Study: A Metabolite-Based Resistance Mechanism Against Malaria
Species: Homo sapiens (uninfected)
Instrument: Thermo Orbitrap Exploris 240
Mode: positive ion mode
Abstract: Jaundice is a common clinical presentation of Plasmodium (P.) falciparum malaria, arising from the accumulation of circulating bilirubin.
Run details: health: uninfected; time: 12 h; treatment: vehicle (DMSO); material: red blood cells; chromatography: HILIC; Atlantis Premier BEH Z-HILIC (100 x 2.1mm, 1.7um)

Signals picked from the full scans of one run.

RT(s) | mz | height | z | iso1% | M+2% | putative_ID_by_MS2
3 | 74.0963 | 1.4e7 | - | - | - |
3 | 74.0963 | 9.9e6 | - | - | - |
17 | 74.0963 | 3.1e6 | - | - | - |
22 | 74.0963 | 3.2e6 | - | - | - |
31 | 74.0963 | 2.3e6 | - | - | - |
43 | 708.5103 | 1.0e6 | 1 | 48 | 12 |
43 | 647.4578 | 7.1e5 | 1 | 44 | 9 |
44 | 530.3467 | 1.2e6 | 1 | 35 | - |
45 | 502.3155 | 8.8e5 | 1 | 26 | - | C29H44NO6+
46 | 486.2647 | 3.8e6 | 1 | 28 | 5 |
46 | 350.3260 | 1.4e6 | 1 | 18 | - |
46 | 424.3627 | 8.6e5 | 1 | 23 | - |
46 | 336.3104 | 7.1e5 | 1 | 21 | - |
46 | 394.3522 | 6.8e5 | 1 | 21 | - | C21H48NO5+
46 | 380.3365 | 6.8e5 | 1 | 23 | - |
46 | 468.3886 | 6.6e5 | 1 | 25 | - |
47 | 460.2687 | 5.9e7 | 1 | 28 | 4 |
47 | 432.2374 | 5.3e7 | 1 | 28 | 4 |
47 | 415.2109 | 3.1e7 | 1 | 25 | 4 |
47 | 473.2638 | 3.8e6 | 1 | 27 | 6 |
47 | 453.1667 | 3.2e6 | 1 | 25 | 7 |
47 | 459.2481 | 2.6e6 | 1 | 25 | - |
47 | 458.2336 | 1.5e6 | 1 | 26 | 13 |
47 | 437.1927 | 1.5e6 | 1 | 27 | - |
47 | 488.2999 | 1.5e6 | 1 | 29 | 6 |
47 | 485.2686 | 8.8e5 | - | - | - |
47 | 281.1380 | 8.7e5 | 1 | 18 | 8 | C15H21O5+
47 | 500.3786 | 7.1e5 | 1 | 26 | - |
47 | 846.4407 | 6.4e5 | 1 | 44 | - |
48 | 294.2271 | 1.5e6 | 1 | 17 | - |
48 | 442.3368 | 1.5e6 | 1 | 17 | 6 |
48 | 277.2006 | 1.0e6 | 1 | 18 | - | C14H29O5+
48 | 171.1377 | 7.6e5 | - | - | - |
48 | 329.1491 | 7.4e5 | 1 | 19 | - |
49 | 269.1281 | 8.1e5 | 1 | 17 | - | C16H17N2O2+
49 | 384.2951 | 1.4e6 | 1 | 20 | - |
49 | 347.1596 | 1.4e6 | 1 | 21 | - | C18H23N2O5+
50 | 166.0860 | 4.3e6 | 1 | 11 | - | C9H12NO2+
50 | 212.0914 | 2.0e6 | 1 | 11 | - | C10H14NO4+
50 | 309.2267 | 2.0e6 | 1 | 16 | - | C15H33O6+
50 | 345.1440 | 6.4e5 | 1 | 22 | - | C18H21N2O5+
50 | 326.2532 | 6.3e5 | - | - | - |
51 | 98.0962 | 4.4e6 | 1 | 10 | - | C6H12N+
51 | 244.1904 | 8.2e5 | - | - | - | C13H26NO3+
52 | 251.1850 | 6.9e6 | 1 | 13 | - |
52 | 196.0965 | 8.8e5 | - | - | - | C10H14NO3+
53 | 426.3572 | 2.4e7 | 1 | 27 | 4 | C25H48NO4+
53 | 315.1335 | 8.3e6 | 1 | 17 | 1 |
53 | 428.3727 | 7.3e6 | 1 | 24 | 4 |
53 | 414.3572 | 2.3e6 | 1 | 26 | - | CAR 17:0, C24H47NO4 [M+H]+
53 | 256.1177 | 1.7e6 | 1 | 14 | - | C12H18NO5+
54 | 400.3415 | 3.1e7 | 1 | 25 | 3 | C23H46NO4+
54 | 424.3416 | 5.6e6 | 1 | 26 | 3 | C25H46NO4+
54 | 361.1389 | 2.4e6 | 1 | 18 | - | C18H21N2O6+
54 | 333.1440 | 2.4e6 | 1 | 19 | - | C17H21N2O5+
54 | 398.3259 | 2.1e6 | 1 | 21 | 11 | CAR 16:1, C23H43NO4 [M+H]+
54 | 74.0963 | 2.1e6 | - | - | - |
54 | 301.1178 | 1.8e6 | 1 | 17 | - | C16H17N2O4+
54 | 300.2892 | 1.2e6 | 1 | 21 | - | C18H38NO2+
54 | 237.1694 | 7.5e5 | - | - | - | C11H25O5+
54 | 412.3415 | 6.6e5 | 1 | 22 | - | C24H46NO4+
54 | 422.3259 | 6.3e5 | 1 | 33 | - | C25H44NO4+
54 | 393.1652 | 6.3e5 | 1 | 26 | - |
55 | 372.3103 | 2.8e6 | 1 | 22 | - |
55 | 386.3260 | 2.0e6 | 1 | 23 | - | CAR 15:0, C22H43NO4 [M+H]+
55 | 406.3521 | 1.8e6 | 1 | 25 | - | C22H48NO5+
55 | 314.2169 | 1.3e6 | - | - | - |
55 | 60.0443 | 8.8e5 | - | - | - |
56 | 318.2997 | 2.4e7 | 1 | 20 | 2 |
56 | 362.3260 | 7.9e6 | 1 | 21 | 2 |
56 | 272.2581 | 3.2e6 | - | - | - |
56 | 615.1787 | 2.5e6 | 1 | 35 | - |
56 | 520.3309 | 1.7e6 | - | - | - |
56 | 564.3579 | 1.5e6 | - | - | - | C24H50O13 [M+NH4]+
56 | 209.1380 | 1.2e6 | - | - | - |
56 | 608.3840 | 8.7e5 | - | - | - | C26H54O14 [M+NH4]+
56 | 172.2057 | 8.6e5 | - | - | - |
56 | 391.1494 | 6.2e5 | - | - | - |
57 | 496.3390 | 4.3e7 | 1 | 26 | 4 | LPC 16:0, C24H50NO7P [M+H]+
57 | 130.1588 | 2.3e7 | 1 | 8 | - |
57 | 195.1223 | 2.0e7 | 1 | 8 | - |
57 | 274.2737 | 1.7e7 | 1 | 15 | - |
57 | 239.1486 | 1.7e7 | 1 | 11 | - |
57 | 524.3702 | 1.5e7 | 1 | 27 | 4 | LPC 18:0, C26H54NO7P [M+H]+
57 | 300.2012 | 8.3e6 | 1 | 13 | 2 |
57 | 522.3545 | 7.6e6 | 1 | 26 | - | LPC 18:1, C26H52NO7P [M+H]+
57 | 256.1751 | 6.8e6 | 1 | 10 | 3 |
57 | 529.3984 | 3.6e6 | 1 | 27 | - |
57 | 344.2273 | 3.2e6 | 1 | 16 | - | C14H30O8 [M+NH4]+
57 | 466.3284 | 2.8e6 | - | - | - | C23H49NO6P+
57 | 388.2535 | 2.7e6 | 1 | 16 | - | C16H34O9 [M+NH4]+
57 | 283.1747 | 2.6e6 | - | - | - |
57 | 510.3545 | 2.4e6 | 1 | 29 | - |
57 | 432.2797 | 2.4e6 | 1 | 16 | - |
57 | 114.0911 | 2.1e6 | - | - | - |
57 | 480.3440 | 2.0e6 | - | - | - | C24H51NO6P+
57 | 476.3058 | 2.0e6 | - | - | - |
57 | 482.3234 | 1.8e6 | - | - | - |
57 | 520.3405 | 1.7e6 | - | - | - | LPC 18:2, C26H50NO7P [M+H]+
57 | 482.3597 | 1.5e6 | 1 | 33 | - |
